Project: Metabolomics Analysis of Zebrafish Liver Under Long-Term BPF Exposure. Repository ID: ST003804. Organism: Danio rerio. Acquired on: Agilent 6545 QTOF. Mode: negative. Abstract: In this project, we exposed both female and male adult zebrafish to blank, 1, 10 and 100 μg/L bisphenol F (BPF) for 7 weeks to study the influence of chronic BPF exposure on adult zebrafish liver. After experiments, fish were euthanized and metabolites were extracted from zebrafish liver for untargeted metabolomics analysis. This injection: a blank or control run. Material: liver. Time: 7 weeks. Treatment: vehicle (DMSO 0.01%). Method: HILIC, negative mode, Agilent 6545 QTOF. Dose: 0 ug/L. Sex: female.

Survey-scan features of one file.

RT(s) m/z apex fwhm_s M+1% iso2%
360 191.0 3.3e3 60 - -
360 147.0 1.7e3 57 - -
360 236.1 1.0e3 7 - -
361 195.1 3.3e3 10 8 -
361 310.1 7.8e2 5 - -
362 298.1 5.0e3 6 - -
363 165.0 3.6e3 5 - -
364 118.1 3.1e4 8 4 -
364 130.1 2.0e4 8 4 -
364 292.0 6.7e3 9 12 8
364 310.1 1.8e3 8 - -
364 74.0 9.0e2 8 - -
365 88.0 3.3e4 8 4 -
368 308.1 1.3e3 8 - -
368 344.1 9.7e2 7 - -
369 174.0 3.4e3 10 - -
369 253.0 7.9e2 6 - -
370 115.0 2.0e3 10 - -
370 367.1 1.2e3 6 - -
371 175.0 1.9e5 9 4 1
371 124.0 1.2e5 3 - -
371 351.1 1.1e4 7 11 -
371 318.1 3.2e3 7 - -
371 171.0 2.3e3 8 - -
371 87.0 1.8e3 13 - -
373 300.0 8.1e3 11 9 4
373 359.0 2.7e3 6 - -
373 381.1 7.4e2 7 - -
375 168.0 1.2e3 9 - -
376 124.0 4.4e5 9 2 3
376 249.0 3.2e4 8 4 7
376 80.0 8.0e3 11 - -
376 499.1 2.4e3 8 - -
376 624.1 9.2e2 9 - -
378 320.1 1.2e3 8 - -
382 403.6 1.2e3 8 - -
382 808.1 1.0e3 8 29 -
384 196.0 2.5e3 4 - -
384 572.1 1.2e3 8 - -
385 298.0 6.6e3 7 12 -
